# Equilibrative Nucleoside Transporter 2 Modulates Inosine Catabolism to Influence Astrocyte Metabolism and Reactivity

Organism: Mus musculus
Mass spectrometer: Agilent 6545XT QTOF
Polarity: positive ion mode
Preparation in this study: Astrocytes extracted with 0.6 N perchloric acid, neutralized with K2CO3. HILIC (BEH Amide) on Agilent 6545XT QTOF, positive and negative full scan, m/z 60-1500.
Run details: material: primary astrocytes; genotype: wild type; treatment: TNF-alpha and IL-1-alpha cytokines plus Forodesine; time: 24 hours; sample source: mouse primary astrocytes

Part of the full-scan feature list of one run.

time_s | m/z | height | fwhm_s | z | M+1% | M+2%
701 | 680.478 | 3.4e2 | 17 | - | - | -
701 | 663.451 | 3.4e2 | 15 | - | - | -
701 | 198.196 | 2.8e2 | 3 | - | - | -
702 | 181.123 | 2.5e2 | 4 | - | - | -
702 | 128.070 | 3.9e2 | 36 | - | - | -
702 | 105.954 | 3.2e2 | 5 | - | - | -
703 | 124.076 | 5.2e2 | 12 | - | - | -
703 | 119.087 | 5.5e2 | 23 | - | - | -
703 | 153.138 | 3.6e2 | 18 | - | - | -
704 | 436.112 | 5.1e2 | 101 | - | - | -
704 | 619.180 | 4.7e2 | 100 | - | - | -
704 | 125.096 | 3.1e2 | 5 | - | - | -
705 | 123.117 | 4.2e2 | 12 | - | - | -
705 | 159.169 | 2.5e2 | 6 | - | - | -
706 | 244.932 | 3.6e2 | 13 | - | - | -
707 | 139.094 | 3.1e2 | 16 | - | - | -
707 | 382.877 | 2.9e2 | 8 | - | - | -
709 | 112.076 | 4.1e2 | 32 | - | - | -
709 | 142.122 | 3.3e2 | 7 | - | - | -
709 | 212.094 | 3.3e2 | 4 | - | - | -
711 | 110.097 | 3.8e2 | 14 | - | - | -
711 | 109.064 | 4.9e2 | 26 | - | - | -
712 | 141.091 | 3.2e2 | 5 | - | - | -
712 | 124.085 | 2.9e2 | 6 | - | - | -
712 | 245.196 | 2.7e2 | 3 | - | - | -
712 | 108.080 | 3.4e2 | 4 | - | - | -
712 | 193.121 | 2.8e2 | 9 | - | - | -
714 | 169.132 | 3.3e2 | 9 | - | - | -
714 | 83.050 | 3.4e2 | 6 | - | - | -
714 | 180.101 | 2.6e2 | 3 | - | - | -
715 | 155.108 | 2.7e2 | 7 | - | - | -
715 | 382.876 | 2.5e2 | 5 | - | - | -
715 | 121.040 | 2.5e2 | 3 | - | - | -
716 | 123.055 | 3.8e2 | 13 | - | - | -
716 | 760.218 | 3.8e2 | 23 | - | - | -
716 | 157.169 | 3.7e2 | 35 | - | - | -
717 | 153.138 | 3.5e2 | 14 | - | - | -
718 | 758.219 | 6.9e2 | 21 | 1 | 77 | -
719 | 393.286 | 2.9e2 | 6 | - | - | -
719 | 138.127 | 2.9e2 | 5 | - | - | -
719 | 112.095 | 3.2e2 | 6 | - | - | -
719 | 98.975 | 3.2e2 | 11 | - | - | -
719 | 110.096 | 2.7e2 | 5 | - | - | -
720 | 82.065 | 4.7e2 | 12 | - | - | -
720 | 141.091 | 2.5e2 | 4 | - | - | -
722 | 79.054 | 4.9e2 | 163 | - | - | -
722 | 245.197 | 3.3e2 | 22 | - | - | -
722 | 159.168 | 2.7e2 | 3 | - | - | -
723 | 250.987 | 5.5e2 | 106 | - | - | -
723 | 94.065 | 4.3e2 | 2 | - | - | -
724 | 85.084 | 3.1e2 | 2 | - | - | -
724 | 155.107 | 2.5e2 | 3 | - | - | -
726 | 114.092 | 2.7e2 | 2 | - | - | -
727 | 123.055 | 3.5e2 | 3 | - | - | -
727 | 159.168 | 3.0e2 | 4 | - | - | -
728 | 320.873 | 4.3e2 | 90 | - | - | -
728 | 170.118 | 2.8e2 | 9 | - | - | -
728 | 55.054 | 3.9e2 | 7 | - | - | -
728 | 250.891 | 3.2e2 | 14 | - | - | -
728 | 193.121 | 2.9e2 | 3 | - | - | -
729 | 137.097 | 4.4e2 | 8 | - | - | -
730 | 83.050 | 3.4e2 | 14 | - | - | -
730 | 114.092 | 3.0e2 | 5 | - | - | -
731 | 98.975 | 3.4e2 | 7 | - | - | -
731 | 155.108 | 3.3e2 | 14 | - | - | -
732 | 107.086 | 5.2e2 | 76 | - | - | -
733 | 216.227 | 2.5e2 | 2 | - | - | -
733 | 225.131 | 3.7e2 | 9 | - | - | -
733 | 244.932 | 3.3e2 | 3 | - | - | -
734 | 169.132 | 2.8e2 | 5 | - | - | -
735 | 94.065 | 3.5e2 | 10 | - | - | -
736 | 152.107 | 3.4e2 | 12 | - | - | -
736 | 100.076 | 2.9e2 | 4 | - | - | -
737 | 96.081 | 3.1e2 | 10 | - | - | -
737 | 82.065 | 4.5e2 | 9 | - | - | -
738 | 108.080 | 3.0e2 | 5 | - | - | -
739 | 121.101 | 7.6e2 | 88 | - | - | -
739 | 118.122 | 3.6e2 | 9 | - | - | -
739 | 123.055 | 3.7e2 | 20 | - | - | -
739 | 244.931 | 2.8e2 | 8 | - | - | -
740 | 179.106 | 3.7e2 | 9 | - | - | -
740 | 111.055 | 3.1e2 | 6 | - | - | -
741 | 141.091 | 3.3e2 | 10 | - | - | -
741 | 135.081 | 2.7e2 | 5 | - | - | -
741 | 83.085 | 2.7e2 | 7 | - | - | -
741 | 125.096 | 3.8e2 | 3 | - | - | -
742 | 170.118 | 3.1e2 | 2 | - | - | -
742 | 100.082 | 2.6e2 | 4 | - | - | -
743 | 99.044 | 5.5e2 | 98 | - | - | -
743 | 111.044 | 4.0e2 | 60 | - | - | -
743 | 85.065 | 3.7e2 | 24 | - | - | -
743 | 94.065 | 3.4e2 | 3 | - | - | -
744 | 155.107 | 3.5e2 | 19 | - | - | -
744 | 166.086 | 3.0e2 | 5 | - | - | -
745 | 228.194 | 3.1e2 | 3 | - | - | -
746 | 179.107 | 2.5e2 | 3 | - | - | -
747 | 132.076 | 4.4e2 | 9 | - | - | -
747 | 202.105 | 6.3e2 | 49 | - | - | -
747 | 128.070 | 3.7e2 | 9 | - | - | -
748 | 195.122 | 4.3e2 | 6 | - | - | -
748 | 253.141 | 2.8e2 | 4 | - | - | -
749 | 123.081 | 1.3e3 | 155 | - | - | -
749 | 95.086 | 8.6e2 | 149 | - | - | -
750 | 214.180 | 3.5e2 | 5 | - | - | -
750 | 135.080 | 2.7e2 | 4 | - | - | -
750 | 438.100 | 2.6e2 | 2 | - | - | -
750 | 96.081 | 2.9e2 | 6 | - | - | -
751 | 139.051 | 6.9e2 | 110 | - | - | -
751 | 444.403 | 2.8e2 | 8 | - | - | -
752 | 251.982 | 7.8e2 | 82 | - | - | -
752 | 124.076 | 6.0e2 | 22 | - | - | -
752 | 102.091 | 3.1e2 | 6 | - | - | -
752 | 463.317 | 3.4e2 | 22 | - | - | -
752 | 157.086 | 2.6e2 | 7 | - | - | -
753 | 169.086 | 6.2e2 | 118 | - | - | -
753 | 55.054 | 3.9e2 | 25 | - | - | -
753 | 112.095 | 3.6e2 | 23 | - | - | -
753 | 128.070 | 3.3e2 | 5 | - | - | -
753 | 239.127 | 3.1e2 | 19 | - | - | -
753 | 245.198 | 2.5e2 | 6 | - | - | -
754 | 167.107 | 1.1e3 | 122 | - | - | -
754 | 157.169 | 4.1e2 | 30 | - | - | -
754 | 213.992 | 3.4e2 | 19 | - | - | -
754 | 193.122 | 3.4e2 | 9 | - | - | -
755 | 102.128 | 6.0e2 | 114 | - | - | -
755 | 100.082 | 3.0e2 | 5 | - | - | -
756 | 179.106 | 2.8e2 | 5 | - | - | -
756 | 96.081 | 3.2e2 | 5 | - | - | -
758 | 393.286 | 4.1e2 | 121 | - | - | -
758 | 100.076 | 3.2e2 | 9 | - | - | -
759 | 115.076 | 5.7e2 | 147 | - | - | -
759 | 437.302 | 2.7e2 | 8 | - | - | -
759 | 114.092 | 3.6e2 | 35 | - | - | -
760 | 101.060 | 5.9e2 | 66 | - | - | -
760 | 109.101 | 7.0e2 | 159 | - | - | -
761 | 156.138 | 1.2e3 | 90 | - | - | -
761 | 139.075 | 7.7e2 | 122 | - | - | -
761 | 196.169 | 1.0e3 | 83 | - | - | -
761 | 123.117 | 4.2e2 | 103 | - | - | -
762 | 113.060 | 6.1e2 | 127 | - | - | -
762 | 132.076 | 3.2e2 | 5 | - | - | -
762 | 80.050 | 2.4e2 | 4 | - | - | -
762 | 228.195 | 3.1e2 | 5 | - | - | -
763 | 113.046 | 2.7e2 | 3 | - | - | -
764 | 255.195 | 3.2e2 | 19 | - | - | -
764 | 153.091 | 6.5e2 | 85 | - | - | -
764 | 127.075 | 6.1e2 | 176 | - | - | -
764 | 85.065 | 4.8e2 | 59 | - | - | -
764 | 136.062 | 4.6e2 | 91 | - | - | -
764 | 82.065 | 3.4e2 | 10 | - | - | -
765 | 169.133 | 4.6e2 | 30 | - | - | -
765 | 195.138 | 6.2e2 | 136 | - | - | -
766 | 391.284 | 6.0e2 | 84 | - | - | -
766 | 111.055 | 3.5e2 | 14 | - | - | -
767 | 181.124 | 4.4e2 | 57 | - | - | -
767 | 251.126 | 2.5e2 | 3 | - | - | -
767 | 179.106 | 2.8e2 | 4 | - | - | -
768 | 211.133 | 3.6e2 | 41 | - | - | -
768 | 253.180 | 2.8e2 | 4 | - | - | -
769 | 239.127 | 3.0e2 | 4 | - | - | -
769 | 376.257 | 2.4e2 | 3 | - | - | -
769 | 170.117 | 3.5e2 | 13 | - | - | -
769 | 110.060 | 3.3e2 | 4 | - | - | -
770 | 142.122 | 7.7e2 | 74 | - | - | -
770 | 124.077 | 7.2e2 | 8 | - | - | -
770 | 96.080 | 3.4e2 | 12 | - | - | -
770 | 437.302 | 3.3e2 | 9 | - | - | -
770 | 83.050 | 4.1e2 | 7 | - | - | -
770 | 266.865 | 3.0e2 | 3 | - | - | -
771 | 97.065 | 1.2e3 | 230 | - | - | -
771 | 152.070 | 4.4e2 | 147 | - | - | -
772 | 193.122 | 4.1e2 | 12 | - | - | -
772 | 123.055 | 3.2e2 | 13 | - | - | -
772 | 141.091 | 3.9e2 | 9 | - | - | -
772 | 80.050 | 2.3e2 | 3 | - | - | -
773 | 241.002 | 7.7e2 | 98 | - | - | -
773 | 102.091 | 3.4e2 | 4 | - | - | -
773 | 253.141 | 2.8e2 | 5 | - | - | -
774 | 138.127 | 4.5e2 | 47 | - | - | -
774 | 131.163 | 2.8e2 | 5 | - | - | -
776 | 183.102 | 5.7e2 | 132 | - | - | -
776 | 444.402 | 2.6e2 | 3 | - | - | -
776 | 155.070 | 5.2e2 | 151 | - | - | -
776 | 209.154 | 3.3e2 | 6 | - | - | -
777 | 170.118 | 4.1e2 | 33 | - | - | -
777 | 125.060 | 2.8e2 | 4 | - | - | -
778 | 211.133 | 3.3e2 | 13 | - | - | -
778 | 111.044 | 2.8e2 | 5 | - | - | -
778 | 81.070 | 1.0e3 | 123 | - | - | -
779 | 463.317 | 3.3e2 | 25 | - | - | -
779 | 153.138 | 4.0e2 | 54 | - | - | -
779 | 85.084 | 2.2e2 | 2 | - | - | -
780 | 152.107 | 4.0e2 | 41 | - | - | -
780 | 429.240 | 3.0e2 | 5 | - | - | -
781 | 253.142 | 2.4e2 | 4 | - | - | -
781 | 124.076 | 6.0e2 | 4 | - | - | -
781 | 96.080 | 4.0e2 | 12 | - | - | -
781 | 128.070 | 3.9e2 | 5 | - | - | -
781 | 118.122 | 3.3e2 | 14 | - | - | -
782 | 465.333 | 2.9e2 | 5 | - | - | -
